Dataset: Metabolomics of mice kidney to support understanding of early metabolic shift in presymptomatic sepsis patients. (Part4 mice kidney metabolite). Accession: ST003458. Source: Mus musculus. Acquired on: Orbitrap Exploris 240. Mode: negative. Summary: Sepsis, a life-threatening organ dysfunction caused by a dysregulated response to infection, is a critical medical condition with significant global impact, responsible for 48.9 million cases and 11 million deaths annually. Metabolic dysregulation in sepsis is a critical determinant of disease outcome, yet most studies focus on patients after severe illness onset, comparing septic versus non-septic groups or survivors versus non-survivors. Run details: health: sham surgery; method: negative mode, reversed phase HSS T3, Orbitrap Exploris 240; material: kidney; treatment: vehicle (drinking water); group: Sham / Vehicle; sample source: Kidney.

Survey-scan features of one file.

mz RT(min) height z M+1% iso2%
937.387 4.20 5.9e4 - - -
363.107 4.21 1.2e5 - - -
387.943 4.21 1.1e5 - - -
87.925 4.21 8.9e4 - - -
126.881 4.21 8.8e4 - - -
396.076 4.21 6.3e4 - - -
128.878 4.21 6.3e4 - - -
474.092 4.22 5.3e5 1 19 4
428.086 4.22 3.7e5 - - -
219.081 4.22 1.3e5 - - -
299.007 4.22 7.0e4 - - -
464.063 4.22 6.5e4 - - -
403.087 4.22 6.5e4 - - -
317.998 4.22 6.2e4 - - -
342.997 4.23 3.1e5 - - -
389.003 4.23 1.5e5 - - -
254.952 4.23 1.4e5 - - -
266.978 4.23 1.2e5 - - -
256.949 4.23 1.0e5 - - -
332.968 4.23 1.0e5 1 37 31
290.929 4.23 6.4e4 - - -
235.076 4.23 6.2e4 - - -
205.840 4.24 1.4e5 - - -
207.837 4.24 1.4e5 - - -
511.792 4.24 7.9e4 1 22 -
465.787 4.24 7.6e4 1 24 -
161.850 4.24 6.3e4 - - -
153.913 4.25 7.0e4 - - -
362.042 4.25 5.9e4 - - -
217.119 4.26 5.0e5 1 10 -
380.886 4.26 6.2e4 - - -
302.952 4.28 1.2e5 - - -
360.062 4.28 1.0e5 - - -
303.913 4.28 1.0e5 - - -
365.043 4.28 8.1e4 1 33 -
257.914 4.28 7.0e4 - - -
258.961 4.28 6.0e4 - - -
234.956 4.29 3.2e5 - - -
279.954 4.29 3.0e5 - - -
274.973 4.29 3.0e5 - - -
233.930 4.29 2.1e5 - - -
130.051 4.29 1.7e5 - - -
239.903 4.29 1.7e5 - - -
136.028 4.29 1.4e5 - - -
325.959 4.29 1.4e5 - - -
264.945 4.29 9.8e4 - - -
315.930 4.29 8.1e4 - - -
248.904 4.29 8.0e4 - - -
269.925 4.29 7.9e4 - - -
263.959 4.29 7.8e4 - - -
516.925 4.29 7.8e4 1 19 34
275.919 4.29 6.9e4 - - -
275.959 4.29 6.2e4 - - -
236.956 4.29 6.1e4 - - -
470.919 4.29 6.0e4 - - -
251.913 4.31 3.1e5 1 18 34
261.942 4.31 2.5e5 - - -
73.030 4.31 2.1e5 - - -
286.188 4.31 1.3e5 - - -
241.884 4.32 4.4e5 - - -
243.881 4.32 2.9e5 1 7 16
199.942 4.32 7.8e4 - - -
279.858 4.32 6.5e4 - - -
175.025 4.33 1.2e5 - - -
183.848 4.34 6.3e4 - - -
238.875 4.36 9.9e4 - - -
199.899 4.36 8.0e4 - - -
129.867 4.36 7.9e4 - - -
223.902 4.36 7.9e4 - - -
257.819 4.36 7.7e4 - - -
352.100 4.36 6.6e4 - - -
265.890 4.36 5.9e4 - - -
205.840 4.37 3.0e5 - - -
207.837 4.37 3.0e5 - - -
197.902 4.37 2.6e5 - - -
219.845 4.37 1.8e5 - - -
229.874 4.37 1.8e5 - - -
163.847 4.37 1.3e5 - - -
161.850 4.37 1.2e5 - - -
221.842 4.37 1.2e5 - - -
219.863 4.37 1.1e5 - - -
209.834 4.37 1.0e5 - - -
180.900 4.37 9.5e4 - - -
293.885 4.37 9.1e4 - - -
187.874 4.37 8.5e4 - - -
511.792 4.37 8.4e4 - - -
197.808 4.37 8.3e4 - - -
255.822 4.37 8.1e4 - - -
148.879 4.37 7.3e4 - - -
195.811 4.37 7.1e4 - - -
465.787 4.37 6.6e4 - - -
231.871 4.37 6.4e4 - - -
137.036 4.38 3.6e5 - - -
162.839 4.38 1.9e5 - - -
302.951 4.38 1.0e5 - - -
292.922 4.38 8.1e4 - - -
170.833 4.38 6.7e4 - - -
407.009 4.39 1.7e5 - - -
341.984 4.39 1.6e5 - - -
362.011 4.39 1.2e5 - - -
